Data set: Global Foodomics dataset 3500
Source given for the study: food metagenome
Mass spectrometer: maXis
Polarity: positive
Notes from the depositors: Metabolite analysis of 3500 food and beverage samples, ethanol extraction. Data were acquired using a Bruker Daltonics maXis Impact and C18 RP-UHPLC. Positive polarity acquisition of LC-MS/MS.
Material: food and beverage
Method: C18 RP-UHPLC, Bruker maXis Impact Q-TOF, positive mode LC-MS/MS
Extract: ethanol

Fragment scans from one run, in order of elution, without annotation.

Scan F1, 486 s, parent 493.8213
pico 493.8204 intens. 100, pico 366.7391 intens. 8, pico 479.8239 intens. 7, pico 423.2777 intens. 5, pico 394.7744 intens. 5,
pico 423.7795 intens. 4, pico 484.8173 intens. 3, pico 367.2464 intens. 3, pico 310.1975 intens. 3, pico 436.7779 intens. 3,
pico 374.2517 intens. 3, pico 310.7045 intens. 3, pico 317.2074 intens. 3, pico 395.2728 intens. 2, pico 480.3065 intens. 2,
pico 437.2795 intens. 2, pico 315.1970 intens. 2, pico 338.2254 intens. 2

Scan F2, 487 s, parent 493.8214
pico 493.8215 intens. 100, pico 366.7407 intens. 11, pico 423.2826 intens. 9, pico 479.8292 intens. 7, pico 310.1988 intens. 6,
pico 367.2414 intens. 5, pico 317.2051 intens. 4, pico 373.7419 intens. 4, pico 394.7710 intens. 3, pico 423.7886 intens. 3,
pico 428.2729 intens. 3, pico 430.2918 intens. 3, pico 484.8166 intens. 3, pico 317.7050 intens. 3, pico 310.6999 intens. 3,
pico 371.7241 intens. 2, pico 381.2357 intens. 2, pico 352.2242 intens. 2

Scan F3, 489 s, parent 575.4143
pico 575.4134 intens. 100, pico 236.9949 intens. 3

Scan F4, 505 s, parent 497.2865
pico 497.2869 intens. 100, pico 496.4212 intens. 25

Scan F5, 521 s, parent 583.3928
pico 583.3950 intens. 100, pico 455.3716 intens. 8, pico 558.0192 intens. 4

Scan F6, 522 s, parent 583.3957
pico 583.3945 intens. 100, pico 117.0956 intens. 4, pico 505.3376 intens. 4

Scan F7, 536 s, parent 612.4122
pico 612.4153 intens. 100, pico 303.0887 intens. 22, pico 304.0881 intens. 6, pico 447.2744 intens. 4, pico 263.0591 intens. 3

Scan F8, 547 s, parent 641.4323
pico 641.4388 intens. 100, pico 157.1018 intens. 3

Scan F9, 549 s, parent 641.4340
pico 641.4356 intens. 100, pico 303.1451 intens. 4, pico 283.2581 intens. 3

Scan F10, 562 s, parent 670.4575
pico 670.4550 intens. 100, pico 667.4243 intens. 8, pico 575.5018 intens. 4, pico 447.2936 intens. 4, pico 117.0933 intens. 4,
pico 668.4193 intens. 4, pico 563.3813 intens. 4, pico 389.2533 intens. 3

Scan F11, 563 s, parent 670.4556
pico 670.4587 intens. 100, pico 667.4046 intens. 9, pico 575.5068 intens. 6, pico 233.1761 intens. 5, pico 668.4100 intens. 5,
pico 311.3033 intens. 4, pico 505.3441 intens. 4

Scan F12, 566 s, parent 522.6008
pico 522.5987 intens. 100, pico 184.0745 intens. 2

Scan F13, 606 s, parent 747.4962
pico 148.9981 intens. 100, pico 747.4950 intens. 97, pico 621.4899 intens. 77, pico 184.0749 intens. 43, pico 622.4879 intens. 40,
pico 603.5322 intens. 38, pico 599.5047 intens. 37, pico 600.5082 intens. 17, pico 467.2565 intens. 16, pico 602.5223 intens. 15,
pico 709.3807 intens. 13, pico 604.5358 intens. 13, pico 601.5143 intens. 12, pico 745.4763 intens. 8, pico 619.4699 intens. 7,
pico 623.4948 intens. 7, pico 167.0093 intens. 7, pico 577.5223 intens. 7

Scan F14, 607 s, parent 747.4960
pico 621.4879 intens. 100, pico 148.9987 intens. 99, pico 747.4946 intens. 94, pico 184.0745 intens. 49, pico 622.4908 intens. 41,
pico 603.5313 intens. 37, pico 599.5043 intens. 34, pico 600.5074 intens. 17, pico 467.2573 intens. 15, pico 602.5236 intens. 15,
pico 604.5407 intens. 15, pico 167.0091 intens. 11, pico 709.3797 intens. 10, pico 601.5150 intens. 10, pico 109.1031 intens. 10,
pico 623.4911 intens. 8, pico 577.5219 intens. 7, pico 745.4791 intens. 7

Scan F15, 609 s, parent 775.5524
pico 184.0744 intens. 100, pico 335.2605 intens. 22, pico 447.2999 intens. 18, pico 175.1324 intens. 14, pico 389.2562 intens. 13,
pico 737.5081 intens. 13, pico 505.3473 intens. 12, pico 563.3734 intens. 11, pico 331.2103 intens. 11, pico 117.0913 intens. 10,
pico 621.4127 intens. 9, pico 679.4539 intens. 9, pico 157.1199 intens. 8, pico 185.0776 intens. 7, pico 261.2220 intens. 7,
pico 445.2783 intens. 6, pico 622.4280 intens. 6, pico 595.4698 intens. 6

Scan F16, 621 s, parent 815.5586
pico 815.5610 intens. 100, pico 389.2453 intens. 4, pico 505.3370 intens. 4, pico 447.2945 intens. 4, pico 365.1068 intens. 3,
pico 687.6279 intens. 3, pico 338.1066 intens. 3, pico 795.5428 intens. 3, pico 599.5094 intens. 3, pico 337.1032 intens. 2,
pico 679.4656 intens. 2, pico 175.1326 intens. 2, pico 813.5016 intens. 2, pico 621.4197 intens. 2, pico 302.2114 intens. 2,
pico 116.0723 intens. 1

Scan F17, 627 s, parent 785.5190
pico 184.0749 intens. 100, pico 785.5140 intens. 55, pico 185.0774 intens. 7, pico 782.5670 intens. 6, pico 599.5018 intens. 6,
pico 783.5756 intens. 5, pico 600.5076 intens. 3, pico 365.1045 intens. 3

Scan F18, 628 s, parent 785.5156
pico 184.0743 intens. 100, pico 785.5157 intens. 64, pico 599.5060 intens. 11, pico 185.0769 intens. 8, pico 782.5719 intens. 7,
pico 783.5731 intens. 5, pico 600.5115 intens. 4, pico 365.1070 intens. 3, pico 417.2483 intens. 2, pico 659.6015 intens. 2

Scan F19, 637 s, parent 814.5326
pico 814.5352 intens. 100, pico 687.6255 intens. 5, pico 591.3739 intens. 4, pico 475.2893 intens. 4, pico 533.3335 intens. 3,
pico 365.1059 intens. 3, pico 417.2519 intens. 3, pico 116.0742 intens. 2, pico 707.4551 intens. 2, pico 792.0291 intens. 2,
pico 688.6351 intens. 2, pico 812.0378 intens. 2, pico 200.1259 intens. 2, pico 791.5325 intens. 2, pico 203.1319 intens. 2,
pico 792.5314 intens. 2, pico 574.4929 intens. 2, pico 573.4973 intens. 2

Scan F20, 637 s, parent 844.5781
pico 844.5828 intens. 100, pico 365.1100 intens. 11, pico 599.5060 intens. 7, pico 116.0731 intens. 4, pico 175.1331 intens. 4,
pico 737.4993 intens. 4, pico 389.2618 intens. 4

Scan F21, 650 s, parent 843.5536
pico 843.5574 intens. 100, pico 116.0702 intens. 7, pico 599.5048 intens. 5, pico 649.4116 intens. 4, pico 707.4582 intens. 3,
pico 533.3265 intens. 3, pico 339.2925 intens. 3, pico 597.4899 intens. 3, pico 365.1073 intens. 3, pico 475.2876 intens. 3,
pico 124.0866 intens. 3, pico 340.2996 intens. 3, pico 417.2505 intens. 3, pico 765.4866 intens. 2, pico 335.2568 intens. 2,
pico 591.3693 intens. 2, pico 157.1204 intens. 2

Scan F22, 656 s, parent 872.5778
pico 872.5771 intens. 100, pico 365.1057 intens. 12, pico 475.2929 intens. 5, pico 533.3271 intens. 5, pico 707.4578 intens. 5,
pico 417.2456 intens. 4, pico 765.5052 intens. 4, pico 591.3751 intens. 4, pico 823.5255 intens. 3, pico 649.4127 intens. 3,
pico 869.3992 intens. 3, pico 203.1326 intens. 3, pico 157.1234 intens. 2, pico 870.0726 intens. 2, pico 341.2072 intens. 2,
pico 593.2838 intens. 2, pico 359.2075 intens. 2, pico 152.0812 intens. 2

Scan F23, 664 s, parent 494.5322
pico 494.5324 intens. 100, pico 336.8044 intens. 10, pico 381.7956 intens. 6, pico 492.5560 intens. 5, pico 318.7929 intens. 5,
pico 426.8071 intens. 4, pico 354.8140 intens. 3

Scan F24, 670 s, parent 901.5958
pico 901.5976 intens. 100, pico 87.0457 intens. 4, pico 823.5437 intens. 4, pico 533.3336 intens. 4, pico 649.4120 intens. 4,
pico 707.4598 intens. 3, pico 591.3729 intens. 3, pico 417.2478 intens. 3, pico 899.1277 intens. 3, pico 365.1079 intens. 3,
pico 708.4668 intens. 2, pico 766.5107 intens. 2, pico 899.6130 intens. 2, pico 765.4962 intens. 2, pico 475.2791 intens. 2,
pico 229.1474 intens. 2, pico 650.4201 intens. 2, pico 99.0798 intens. 2

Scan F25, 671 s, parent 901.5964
pico 901.5983 intens. 100, pico 899.6171 intens. 4, pico 823.5377 intens. 4, pico 533.3296 intens. 4, pico 899.1165 intens. 4,
pico 649.4146 intens. 4, pico 365.1057 intens. 4, pico 341.1888 intens. 3, pico 200.1240 intens. 3, pico 475.2826 intens. 3,
pico 765.5029 intens. 3, pico 766.5048 intens. 3, pico 815.0318 intens. 3, pico 99.0828 intens. 3, pico 707.4668 intens. 2,
pico 534.3420 intens. 2, pico 878.6017 intens. 2

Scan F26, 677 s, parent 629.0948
pico 629.0940 intens. 100, pico 365.1058 intens. 30, pico 626.3051 intens. 7, pico 447.2965 intens. 5, pico 203.0509 intens. 5

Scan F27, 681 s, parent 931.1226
pico 931.1198 intens. 100, pico 928.6433 intens. 5, pico 707.4531 intens. 5, pico 475.2882 intens. 4, pico 87.0452 intens. 4,
pico 765.4956 intens. 4, pico 591.3701 intens. 3, pico 823.5361 intens. 3, pico 115.0725 intens. 2, pico 824.5405 intens. 2,
pico 929.1675 intens. 2, pico 649.4153 intens. 2, pico 206.1425 intens. 2, pico 186.1196 intens. 2

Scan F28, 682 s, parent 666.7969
pico 666.7943 intens. 100, pico 647.6493 intens. 11, pico 365.1093 intens. 10, pico 648.6442 intens. 9, pico 383.4001 intens. 9,
pico 381.3853 intens. 8, pico 136.0617 intens. 8

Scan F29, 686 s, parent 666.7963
pico 666.7953 intens. 100, pico 365.1108 intens. 5, pico 663.4577 intens. 4

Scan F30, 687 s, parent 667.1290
pico 667.1310 intens. 100, pico 280.2660 intens. 4, pico 136.0621 intens. 4, pico 648.6391 intens. 3

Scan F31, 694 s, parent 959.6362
pico 959.6402 intens. 100, pico 649.4123 intens. 6, pico 417.2457 intens. 4, pico 591.3757 intens. 4, pico 957.1762 intens. 4

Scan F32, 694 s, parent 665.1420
pico 648.6306 intens. 100, pico 298.2755 intens. 39, pico 365.1081 intens. 35, pico 649.6334 intens. 26, pico 136.0613 intens. 20

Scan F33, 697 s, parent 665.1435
pico 173.1545 intens. 100, pico 663.4840 intens. 90, pico 365.1070 intens. 76, pico 662.7546 intens. 70

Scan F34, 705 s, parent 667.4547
pico 667.4531 intens. 100, pico 651.7675 intens. 3, pico 505.3285 intens. 2, pico 365.1039 intens. 2, pico 651.4435 intens. 2,
pico 467.8169 intens. 2, pico 438.2886 intens. 2, pico 447.3018 intens. 2, pico 646.9232 intens. 2, pico 117.0926 intens. 2,
pico 371.2466 intens. 2, pico 496.3290 intens. 1, pico 652.0958 intens. 1, pico 665.5361 intens. 1, pico 496.8321 intens. 1

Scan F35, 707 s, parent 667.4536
pico 667.4535 intens. 100, pico 467.3097 intens. 3, pico 651.7668 intens. 2, pico 380.2425 intens. 2, pico 438.2864 intens. 2,
pico 652.7831 intens. 2, pico 621.4209 intens. 2

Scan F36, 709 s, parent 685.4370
pico 685.4352 intens. 100, pico 683.3864 intens. 1

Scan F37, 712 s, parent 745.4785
pico 745.4757 intens. 100, pico 148.9990 intens. 24, pico 467.2573 intens. 13, pico 621.4877 intens. 11, pico 301.2122 intens. 8,
pico 489.2360 intens. 7, pico 619.4721 intens. 7, pico 170.9805 intens. 7, pico 599.4982 intens. 6, pico 465.2407 intens. 6,
pico 743.4658 intens. 5, pico 325.2134 intens. 5, pico 622.4913 intens. 5, pico 443.2552 intens. 4, pico 663.4599 intens. 4,
pico 575.5062 intens. 4, pico 623.5003 intens. 3, pico 597.4897 intens. 3

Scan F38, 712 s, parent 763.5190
pico 101.0719 intens. 100, pico 575.5112 intens. 19, pico 761.4485 intens. 17, pico 184.0738 intens. 16, pico 101.0476 intens. 9,
pico 576.5132 intens. 8, pico 365.1056 intens. 8, pico 637.4360 intens. 6, pico 185.0780 intens. 5

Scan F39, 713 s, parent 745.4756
pico 745.4794 intens. 100, pico 148.9985 intens. 23, pico 489.2385 intens. 9, pico 467.2515 intens. 8, pico 465.2391 intens. 8,
pico 621.4840 intens. 8, pico 301.2152 intens. 8, pico 619.4686 intens. 8, pico 599.5019 intens. 6, pico 443.2601 intens. 4,
pico 325.2152 intens. 4, pico 600.5024 intens. 4, pico 575.4989 intens. 3, pico 601.5179 intens. 3, pico 620.4723 intens. 3,
pico 468.2540 intens. 3, pico 490.2337 intens. 3, pico 170.9773 intens. 3

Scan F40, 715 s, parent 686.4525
pico 686.4512 intens. 100, pico 670.7774 intens. 5, pico 683.4117 intens. 4, pico 671.7812 intens. 4, pico 533.3315 intens. 4

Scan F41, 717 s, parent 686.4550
pico 686.4571 intens. 100, pico 670.7968 intens. 6, pico 671.4640 intens. 5, pico 683.3821 intens. 5, pico 481.3037 intens. 4,
pico 417.2480 intens. 4, pico 671.1177 intens. 4, pico 649.4224 intens. 4, pico 365.7273 intens. 3

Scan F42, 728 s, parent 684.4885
pico 615.4998 intens. 100, pico 616.4973 intens. 53, pico 681.4170 intens. 44, pico 115.1118 intens. 30, pico 642.4456 intens. 30

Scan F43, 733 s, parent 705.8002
pico 705.7993 intens. 100, pico 576.5067 intens. 18, pico 577.5154 intens. 13, pico 365.1080 intens. 13, pico 690.1357 intens. 8,
pico 394.2443 intens. 7, pico 452.7861 intens. 6, pico 690.4738 intens. 6, pico 203.0549 intens. 5, pico 95.0883 intens. 4

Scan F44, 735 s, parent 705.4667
pico 705.4643 intens. 100, pico 576.5080 intens. 25, pico 365.1057 intens. 17, pico 690.4704 intens. 11, pico 577.5128 intens. 9,
pico 686.4703 intens. 7, pico 690.1354 intens. 7, pico 539.3529 intens. 7, pico 452.2833 intens. 6, pico 575.4994 intens. 6,
pico 690.8057 intens. 6

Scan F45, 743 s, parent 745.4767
pico 745.4772 intens. 100, pico 467.2547 intens. 12, pico 148.9978 intens. 11, pico 301.2118 intens. 7, pico 170.9803 intens. 7,
pico 489.2395 intens. 7, pico 325.2146 intens. 6, pico 465.2331 intens. 6, pico 621.4844 intens. 5, pico 443.2548 intens. 3,
pico 468.2547 intens. 3, pico 601.5219 intens. 2, pico 599.5036 intens. 2, pico 743.4551 intens. 2, pico 623.5006 intens. 2,
pico 490.2486 intens. 2, pico 622.4818 intens. 2, pico 600.5054 intens. 1

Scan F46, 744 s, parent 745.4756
pico 745.4755 intens. 100, pico 148.9980 intens. 12, pico 489.2373 intens. 9, pico 467.2529 intens. 9, pico 301.2125 intens. 8,
pico 325.2110 intens. 6, pico 465.2349 intens. 5, pico 170.9803 intens. 5, pico 443.2558 intens. 4, pico 621.4827 intens. 3,
pico 599.5090 intens. 3, pico 490.2460 intens. 3, pico 601.5189 intens. 2, pico 743.4597 intens. 2, pico 468.2477 intens. 2,
pico 622.4893 intens. 2, pico 575.5072 intens. 2, pico 326.2195 intens. 2

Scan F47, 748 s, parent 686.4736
pico 686.4768 intens. 100, pico 683.4394 intens. 3, pico 683.3807 intens. 3

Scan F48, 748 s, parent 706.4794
pico 706.4828 intens. 100, pico 365.1041 intens. 8, pico 679.4510 intens. 5, pico 409.2717 intens. 5, pico 577.5136 intens. 4,
pico 365.7269 intens. 4

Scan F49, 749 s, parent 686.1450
pico 686.1404 intens. 100, pico 427.3077 intens. 5

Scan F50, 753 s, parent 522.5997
pico 522.5972 intens. 100, pico 270.3203 intens. 2

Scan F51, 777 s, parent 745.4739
pico 745.4749 intens. 100, pico 467.2542 intens. 13, pico 301.2136 intens. 10, pico 148.9977 intens. 9, pico 465.2346 intens. 7,
pico 489.2386 intens. 6, pico 325.2101 intens. 6, pico 170.9803 intens. 5, pico 443.2574 intens. 4, pico 623.4979 intens. 4,
pico 621.4908 intens. 4, pico 601.5146 intens. 3, pico 743.4636 intens. 2, pico 600.5009 intens. 2, pico 622.4866 intens. 2,
pico 599.4919 intens. 2, pico 326.2102 intens. 2, pico 620.4760 intens. 2
